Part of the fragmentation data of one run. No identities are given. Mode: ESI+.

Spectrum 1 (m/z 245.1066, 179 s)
strong (>30%): 120.0410 154.0401
medium (5-30%): 70.0132 86.0488 98.0154 103.0109 121.0444 153.0320 155.0431 172.0813 217.1081 245.1064
weak (<5%): 111.9861 125.0330 126.0404 137.0335 144.0091 148.0410

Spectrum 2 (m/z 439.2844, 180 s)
strong (>30%): 229.1315 326.1933
medium (5-30%): 70.0138 86.0492 98.0161 126.0163 183.1204 211.1186 230.1345 327.1969
weak (<5%): 167.0868 184.1244 195.0854 212.1211

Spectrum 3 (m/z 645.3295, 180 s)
strong (>30%): 104.0099 183.1204 217.1117 340.1193 343.1844 358.1315 425.2146
medium (5-30%): 86.0490 155.0485 181.0681 199.0806 209.0668 211.1182 227.0798 229.0771 244.1073 245.1087 288.1742 341.1224 453.2104 471.2225 645.3317

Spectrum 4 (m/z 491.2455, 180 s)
strong (>30%): 70.0137 120.0412 199.0803 217.1093 227.0794 229.0952 245.1068 344.1684
medium (5-30%): 86.0492 110.0288 116.0296 129.0646 136.0394 155.0484 183.0827 211.1175 228.0817 246.1112 247.1074 345.1707 374.1631 491.2446

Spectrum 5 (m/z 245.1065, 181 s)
strong (>30%): 120.0409 154.0399
medium (5-30%): 70.0137 98.0155 103.0115 121.0449 144.0092 153.0318 155.0442 172.0817 217.1097 245.1050
weak (<5%): 86.0499 99.0197 111.9875 125.0323 126.0407 131.0101 137.0349 156.0481 157.0540 171.0720

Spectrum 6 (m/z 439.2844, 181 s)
strong (>30%): 183.1203 211.1190 229.1316
medium (5-30%): 70.0137 86.0492 98.0154 116.0301 126.0161 184.1233 212.1219 230.1349 324.2143 326.1938 327.1971 439.2850
weak (<5%): 325.2159

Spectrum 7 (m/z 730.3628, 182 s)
strong (>30%): 244.1440 730.3635
medium (5-30%): 70.0136 147.0779 217.1085 226.1316 245.1469 340.1194 459.2003 488.2821
weak (<5%): 129.0640 167.0508 218.1125 227.1329 243.0582 245.1066 341.1226 391.2243 487.1975 489.2849

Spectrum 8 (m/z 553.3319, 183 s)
strong (>30%): 229.1315 326.1933
medium (5-30%): 70.0133 86.0490 200.1124 230.1339 327.1958
weak (<5%): 126.0164 129.0640 141.0672 155.0842 183.0827 183.1191 195.0858 201.0977 211.1182 212.0775 228.1109 244.1086 325.1732 328.1991

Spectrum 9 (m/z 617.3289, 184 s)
strong (>30%): 127.0480 155.0483 183.1201 211.1187 316.1720
medium (5-30%): 70.0133 120.0408 156.0505 184.1238 212.1219 217.1079 219.1097 245.1072 274.1360 284.1212 302.1342 317.1752 371.1977 399.1935 463.2494 540.0032 617.3311

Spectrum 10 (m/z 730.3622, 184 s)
strong (>30%): 244.1439 730.3632
medium (5-30%): 70.0133 129.0643 147.0778 217.1087 226.1307 245.1076 245.1467 340.1196 391.2253 413.2299 488.2821
weak (<5%): 211.1199 218.1123 244.1091 341.1228 344.1717 459.1990 487.1988 489.2835 659.3406

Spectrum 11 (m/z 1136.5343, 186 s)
strong (>30%): 284.1068 397.1982 496.2732 825.4409 923.4207 924.4222 1136.5350
medium (5-30%): 344.1689 369.2009 398.2021 610.3173 611.3216 625.3184 659.3422 660.3463 709.3914 710.3915 826.4423 838.4368 925.4255 1038.5577 1039.5571

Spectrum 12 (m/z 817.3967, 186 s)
strong (>30%): 213.0984 508.2728 629.2421 727.2213 728.2240
medium (5-30%): 129.0644 228.1468 259.0714 277.0855 353.1332 409.1989 468.2392 482.1842 580.1656 581.3278 607.3439 630.2446 680.4013 768.4051 808.4988 809.5029 817.3965

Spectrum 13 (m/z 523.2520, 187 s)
strong (>30%): 116.0300 120.0409 136.0390 217.1089 233.1059 245.1072 261.1038 263.1191
medium (5-30%): 70.0135 121.0443 137.0428 218.1123 234.1085 246.1113 262.1064 264.1229 360.1811 361.1836 408.1844 409.1862 523.2518
weak (<5%): 126.0156

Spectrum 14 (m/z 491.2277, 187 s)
strong (>30%): 104.0098 116.0300 120.0411 201.0791 217.1088 229.0775 229.1319 245.1065 263.1196 376.1584
medium (5-30%): 70.0135 136.0390 173.0804 181.0678 218.1126 246.1101 264.1225 328.1524 358.1473 360.1802 377.1608 491.2295

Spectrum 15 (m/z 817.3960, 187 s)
strong (>30%): 213.0987 244.1080 508.2725 629.2422 727.2234
medium (5-30%): 129.0644 148.0257 228.1474 229.1314 259.0724 409.1994 468.2369 472.2334 482.1819 580.1653 581.3283 607.3427 630.2448 680.3995 728.2255 808.4994 817.4001

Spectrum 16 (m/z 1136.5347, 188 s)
strong (>30%): 284.1053 397.1982 496.2701 825.4379 923.4216 924.4225 1136.5350
medium (5-30%): 229.1327 230.0920 244.1067 344.1664 398.2018 523.2542 610.3217 640.2966 659.3470 709.3922 826.4481 838.4311 925.4340 1038.5569 1039.5580

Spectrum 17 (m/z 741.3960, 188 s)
strong (>30%): 230.0911 244.1074 365.2068 484.2866 512.2807 741.3960
medium (5-30%): 86.0495 129.0646 155.0477 183.1193 186.0953 211.1196 215.1127 217.1079 229.1308 245.1056 284.1070 302.1350 337.2108 485.2915 513.2849 594.3276

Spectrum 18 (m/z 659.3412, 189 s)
strong (>30%): 169.0658 227.0788 344.1689
medium (5-30%): 70.0137 120.0409 141.0663 199.0806 217.1087 229.0951 245.1058 247.1071 298.1386 316.1509 326.1562 345.1720 491.2461 659.3405
weak (<5%): 183.1201 228.0819 374.1600 413.2107 588.3021

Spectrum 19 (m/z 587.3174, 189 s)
strong (>30%): 155.0480 183.1199 211.1185 286.1588
medium (5-30%): 70.0138 86.0492 120.0412 127.0479 184.1242 189.0941 212.1215 217.1088 229.1313 245.1074 263.1279 284.1217 287.1610 302.1341 371.1981 399.1924 433.2368 587.3194

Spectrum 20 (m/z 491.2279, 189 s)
strong (>30%): 104.0096 116.0301 120.0410 201.0795 217.1089 229.0768 229.1312 245.1075 263.1197 376.1585
medium (5-30%): 70.0138 86.0491 129.0645 136.0386 181.0680 218.1116 246.1093 264.1222 328.1513 360.1805 377.1609 491.2276

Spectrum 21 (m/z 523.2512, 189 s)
strong (>30%): 70.0134 116.0299 120.0407 136.0393 217.1089 233.1061 245.1063 261.1047 263.1185
medium (5-30%): 86.0491 110.0296 129.0646 183.1201 218.1125 234.1082 244.1049 246.1113 262.1065 337.1483 360.1811 408.1806 523.2519

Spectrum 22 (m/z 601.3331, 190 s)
strong (>30%): 127.0480 155.0479 183.1199 211.1187 300.1754
medium (5-30%): 70.0135 86.0495 120.0405 184.1238 203.1133 209.1033 212.1219 217.1086 229.1313 245.1052 263.1201 274.1363 284.1211 301.1785 302.1336 399.1926 601.3361

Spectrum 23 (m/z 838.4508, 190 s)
strong (>30%): 337.2103 365.2062 594.3247 838.4516
medium (5-30%): 136.0393 183.1194 213.0965 217.1091 229.0745 229.1289 230.0884 244.1071 245.1060 344.1683 358.1598 366.2094 427.2486 581.3425 595.3282 609.3394 610.3397 741.3935

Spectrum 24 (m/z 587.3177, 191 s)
strong (>30%): 127.0486 155.0484 183.1197 211.1186 286.1585
medium (5-30%): 70.0133 86.0491 120.0412 156.0502 185.0629 189.0944 213.0615 217.1091 227.0799 229.1312 244.1079 245.1075 263.1284 284.1212 287.1629 302.1342 399.1948

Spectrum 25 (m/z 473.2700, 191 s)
strong (>30%): 70.0136 120.0408 217.1086 245.1078 279.1513 376.2131 473.2712
medium (5-30%): 86.0489 110.0286 126.0166 155.0483 169.1020 183.1209 185.0784 195.0846 211.1200 218.1122 229.1323 263.1202 342.1681 360.1794 377.2144

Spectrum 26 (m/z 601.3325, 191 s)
strong (>30%): 155.0478 183.1202 211.1193 300.1750
medium (5-30%): 70.0130 86.0494 120.0415 127.0478 166.0291 201.1112 203.1136 209.1031 217.1080 229.1311 257.1089 263.1186 279.1242 284.1205 301.1784 302.1326 326.1931 399.1926

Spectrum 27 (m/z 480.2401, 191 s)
strong (>30%): 109.0340 116.0303 153.1046 181.1039 208.1188 209.1038 227.0790 236.1172 338.1569
medium (5-30%): 70.0135 83.9969 84.0337 102.0112 110.0329 120.0394 129.0653 210.1067 213.0984 310.1612 339.1600 453.2279
weak (<5%): 136.0393

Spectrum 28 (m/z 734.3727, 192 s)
strong (>30%): 229.1311 244.1075 342.1685 413.2313
medium (5-30%): 86.0490 120.0405 147.0422 183.1200 211.1187 217.1091 230.0888 233.1033 245.1105 261.1036 284.1042 316.1703 326.1934 408.1809 415.2109 520.2253 732.3655 734.3769

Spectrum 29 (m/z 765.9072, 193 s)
strong (>30%): 229.1314 530.2945
medium (5-30%): 155.0482 230.0898 230.1348 302.1335 337.2095 365.2068 376.2116 399.1935 531.2969 594.3234
weak (<5%): 120.0412 127.0476 261.1036 274.1361 303.1371 512.2839 532.3013 595.3253 741.3968 744.4114

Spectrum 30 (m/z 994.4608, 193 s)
strong (>30%): 229.1318 261.1033 365.2059 376.1759 506.1833 530.2947 594.3250 619.2730
medium (5-30%): 230.0914 233.1062 262.1069 337.2098 359.1073 377.1790 427.2479 440.2434 489.2681 591.2739 620.2762 772.4073 879.3965 994.4613

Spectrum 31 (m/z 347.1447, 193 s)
strong (>30%): 136.0388
medium (5-30%): 70.0138 91.0081 119.0096 120.0408 137.0431 147.0100 227.0814 245.1072 271.1088 272.1144 276.1015 300.1231 301.1282 310.1349 319.1403 324.1328
weak (<5%): 159.0657 199.0927 217.1083 258.0892 323.1259

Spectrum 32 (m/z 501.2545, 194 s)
strong (>30%): 230.0904
medium (5-30%): 70.0134 120.0408 133.0236 136.0390 155.0480 183.1200 213.0620 217.1086 231.0932 233.1056 240.1480 245.1069 252.1132 261.1035 301.1743 337.2098 338.2128 365.2065 399.1938 408.1848
weak (<5%): 476.2493

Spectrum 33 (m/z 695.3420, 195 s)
strong (>30%): 217.1088 227.0789 245.1068 326.1570 374.1599 445.2379 473.2343 695.3428
medium (5-30%): 70.0133 120.0413 199.0803 223.0838 246.1094 247.1222 298.1594 327.1601 375.1625 446.2401 474.2378 548.2690 592.3108 620.3072

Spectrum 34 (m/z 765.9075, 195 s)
strong (>30%): 229.1315 530.2939
medium (5-30%): 127.0479 155.0480 230.0907 230.1337 302.1338 337.2104 365.2068 376.2116 399.1932 531.2977 594.3239
weak (<5%): 120.0406 183.1203 245.1058 261.1021 274.1376 284.1203 427.2461 440.2433 595.3244

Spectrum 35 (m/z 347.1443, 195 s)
strong (>30%): 110.0292 136.0391 223.1314 251.1301
medium (5-30%): 70.0131 86.0488 91.0081 119.0084 120.0411 137.0422 178.1041 183.1200 227.0806 229.1322 271.1070 272.1157 276.1004 300.1238 301.1263 310.1331 319.1414 324.1305

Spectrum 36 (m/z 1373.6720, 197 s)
strong (>30%): 229.1314 440.2431 934.4227 935.4254 1373.6711
medium (5-30%): 212.0783 441.2464 534.2163 553.3328 619.2738 647.3050 821.3379 822.3409 906.4252 916.4126 917.4150 936.4294 1086.5577 1145.5188 1146.5253
weak (<5%): 755.3980 907.4315

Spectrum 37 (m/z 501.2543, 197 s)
strong (>30%): 230.0901
medium (5-30%): 70.0132 120.0409 136.0393 155.0483 183.1202 213.0620 215.1155 217.1072 229.1300 231.0771 233.1048 240.1502 245.1067 252.1137 261.1034 263.1183 269.1411 337.2095 365.2061 399.1937 408.1841

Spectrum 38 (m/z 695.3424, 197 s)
strong (>30%): 217.0575 227.0791 229.1317 244.1072 245.1074 326.1566 374.1606 473.2340 695.3429
medium (5-30%): 70.0134 120.0409 171.0464 189.0583 212.0788 217.1088 230.1345 288.1020 375.1645 440.2426 445.2376 474.2364 548.2703

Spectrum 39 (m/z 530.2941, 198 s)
strong (>30%): 127.0479 155.0479 229.1314
medium (5-30%): 70.0137 120.0409 230.1343 284.1205 302.1341
weak (<5%): 128.0518 156.0506 183.1203 217.1101 245.1066 274.1368 376.2132

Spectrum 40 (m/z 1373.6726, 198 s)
strong (>30%): 229.1315 440.2431 934.4224 935.4255 1373.6725
medium (5-30%): 212.0770 441.2448 534.2161 535.2212 553.3325 619.2740 647.3035 755.3979 821.3364 822.3392 906.4260 916.4109 917.4158 936.4285 1086.5564 1145.5232 1146.5255

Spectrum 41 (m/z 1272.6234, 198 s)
strong (>30%): 229.1314 440.2431 833.3732 1272.6234
medium (5-30%): 212.0778 441.2460 534.2172 553.3337 647.3058 720.2870 805.3765 815.3617 834.3759 835.3792 1044.4734
weak (<5%): 442.2500 500.2120 648.3096 721.2897 755.3990 1045.4786 1086.5571

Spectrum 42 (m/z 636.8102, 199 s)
strong (>30%): 229.1311 374.1598
medium (5-30%): 70.0134 120.0404 159.0441 167.0502 185.0626 212.0776 217.1090 227.0793 230.1350 244.1081 245.1069 326.1559 375.1644 427.2467 440.2430 445.2374 473.2329 491.2453 534.2162 535.2192

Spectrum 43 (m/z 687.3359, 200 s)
strong (>30%): 229.1318
medium (5-30%): 70.0141 212.0774 217.0571 230.1367 245.1065 288.1029 309.1304 343.1844 440.2437 534.2159 647.3084 685.3719
weak (<5%): 86.0488 167.0498 184.0800 244.1088 251.1313 326.1565 385.2345 439.2852 441.2432

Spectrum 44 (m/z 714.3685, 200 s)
strong (>30%): 244.1076
medium (5-30%): 147.0410 245.1101 365.2079
weak (<5%): 70.0135 183.1196 227.0788 229.1324 261.1033 337.2103 357.2013 360.1809 656.3284

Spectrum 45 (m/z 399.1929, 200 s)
strong (>30%): 109.0338
medium (5-30%): 70.0137 82.0164 110.0342 120.0404 136.0403 217.1082 263.1192 275.1205 372.1805
weak (<5%): 71.0162 115.0454 137.0419 144.0084 155.0485 156.0468 206.1034 218.1099 229.1306 234.1070 245.1086 276.1248

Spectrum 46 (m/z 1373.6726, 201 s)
strong (>30%): 229.1315 440.2427 790.4205 934.4218 935.4288 1373.6711
medium (5-30%): 212.0790 360.1798 361.1826 441.2447 534.2159 553.3320 602.2607 647.2972 772.4252 791.4239 821.3318 855.5028 916.4113 917.4122 936.4435 1145.5289

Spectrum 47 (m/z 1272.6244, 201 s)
strong (>30%): 229.1313 360.1795 440.2425 790.4188 833.3703
medium (5-30%): 186.0940 212.0794 383.2193 441.2457 496.3080 534.2159 602.2674 647.3039 648.3110 720.2960 791.4209 815.3656 834.3721 855.5042 863.4390 877.4924 1272.6238

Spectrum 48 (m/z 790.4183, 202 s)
strong (>30%): 229.1317 383.2191 790.4193
medium (5-30%): 120.0410 136.0390 155.0482 217.1091 230.1350 233.1059 245.1068 261.1037 286.1586 384.2218 408.1828 505.2410 530.2949 531.2979 562.2651 627.3510
weak (<5%): 262.1076 337.2104 390.1710

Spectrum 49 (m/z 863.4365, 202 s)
strong (>30%): 227.0793 326.1571 548.2696 863.4372
medium (5-30%): 120.0409 141.0665 169.0659 229.1317 245.1077 298.1577 316.1498 327.1616 360.1802 374.1579 473.2355 542.2608 549.2726 613.3364 641.3310 642.3336 695.3439 788.4026

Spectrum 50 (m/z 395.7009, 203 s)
strong (>30%): 70.0135 120.0408 136.0389 155.0482 217.1087 229.1317 233.1062 245.1057 261.1027
medium (5-30%): 109.0333 110.0303 127.0479 137.0416 230.1357 246.1087 251.1308 290.1304 302.1354 318.1276 371.1961 387.1951 390.1698

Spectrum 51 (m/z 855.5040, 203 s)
strong (>30%): 360.1803 397.2354 496.3089
medium (5-30%): 197.1013 263.1194 296.1805 298.1598 361.1833 369.2386 398.2383 459.2547 468.3128 497.3119 855.5043
weak (<5%): 169.1027 199.0808 264.1225 299.1629 362.1861 395.2558 478.2978 593.3657

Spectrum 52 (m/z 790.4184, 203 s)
strong (>30%): 229.1316 383.2187 790.4188
medium (5-30%): 120.0409 136.0391 155.0479 217.1081 230.1345 233.1058 245.1071 261.1037 286.1584 384.2217 408.1829 505.2398 530.2947 531.2974 562.2647 627.3517
weak (<5%): 287.1620 337.2109 390.1706

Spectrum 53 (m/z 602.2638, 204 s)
strong (>30%): 217.1089 245.1073 340.1197
medium (5-30%): 70.0134 116.0299 120.0417 167.0497 215.0604 218.1120 243.0602 246.1106 257.0754 263.1186 341.1231 360.1801 361.1830
weak (<5%): 110.0282 129.0639 229.1315 312.1254 459.1992 487.1935

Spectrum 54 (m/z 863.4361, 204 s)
strong (>30%): 227.0782 326.1564 548.2685 641.3317 863.4369
medium (5-30%): 120.0406 169.0661 229.1313 245.1050 298.1599 316.1501 360.1799 374.1603 397.1985 445.2401 473.2354 542.2588 544.2762 549.2733 613.3358 642.3307 788.3999

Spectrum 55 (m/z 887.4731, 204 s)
strong (>30%): 365.2064 480.2768 887.4734
medium (5-30%): 155.0479 183.1208 211.1189 233.1059 261.1036 326.1934 337.2099 366.2103 481.2793 627.3531 772.4084 773.4140
weak (<5%): 229.1315 252.1142 408.1847 505.2383 562.2650 628.3531 744.4156

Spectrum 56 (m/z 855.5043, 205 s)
strong (>30%): 360.1803 397.2355 496.3089
medium (5-30%): 197.1013 263.1193 296.1805 298.1596 361.1835 369.2387 398.2387 459.2547 468.3125 497.3119 855.5051
weak (<5%): 169.1025 199.0808 264.1228 299.1629 362.1865 395.2559 478.2970 593.3644

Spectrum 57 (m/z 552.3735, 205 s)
strong (>30%): 183.1203 211.1189 229.1315
medium (5-30%): 70.0135 86.0491 212.1221 230.1350 324.2140 342.2260 552.3740
weak (<5%): 184.1236 306.2025 325.2172 421.2737 439.2846

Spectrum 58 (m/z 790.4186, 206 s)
strong (>30%): 229.1315 383.2188 790.4194
medium (5-30%): 120.0408 136.0395 155.0478 217.1081 230.1345 233.1057 245.1059 261.1041 286.1585 287.1617 384.2219 408.1829 505.2405 530.2946 531.2981 562.2642 627.3517
weak (<5%): 337.2115 390.1705

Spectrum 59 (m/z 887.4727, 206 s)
strong (>30%): 365.2068 480.2757 887.4739
medium (5-30%): 155.0475 183.1198 211.1200 229.1315 233.1067 244.1073 252.1135 261.1029 326.1957 337.2106 338.2144 366.2094 383.2189 481.2795 627.3518 744.4112 772.4095 773.4127
weak (<5%): 408.1827

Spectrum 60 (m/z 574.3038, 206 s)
strong (>30%): 116.0300 187.0795 229.1314
medium (5-30%): 70.0137 86.0488 102.0108 110.0292 129.0640 142.0507 183.1199 188.0838 211.1200 215.0784 223.1311 251.1287 366.1661 449.2071 461.2710 473.2714 477.2049 479.2562 495.2147

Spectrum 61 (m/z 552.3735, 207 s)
strong (>30%): 183.1202 211.1189 229.1316
medium (5-30%): 70.0136 86.0491 212.1223 230.1345 324.2142 342.2262 552.3743
weak (<5%): 126.0162 184.1233 306.2022 325.2177 421.2739 439.2849

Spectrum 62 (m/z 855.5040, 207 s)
strong (>30%): 360.1801 397.2353 496.3090
medium (5-30%): 197.1015 263.1199 296.1799 298.1599 361.1835 369.2386 398.2379 459.2538 468.3120 478.2968 497.3124 855.5051
weak (<5%): 169.1024 199.0805 299.1651 362.1869 395.2555 469.3143 593.3677

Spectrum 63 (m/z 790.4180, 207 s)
strong (>30%): 229.1310 383.2195 790.4181
medium (5-30%): 70.0136 120.0398 136.0386 155.0486 183.1200 217.1086 230.0872 230.1331 233.1062 244.1059 245.1055 261.1036 286.1586 287.1640 337.2081 384.2233 408.1823 505.2422 530.2911

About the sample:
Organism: Pseudomonas fluorescens
Instrument: impact HD
Sample: setting: growth temperature 28 C; extract: methanol; strain: DSM 106121; medium: DSMZ medium 830
Study: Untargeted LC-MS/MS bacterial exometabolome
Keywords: Natural products
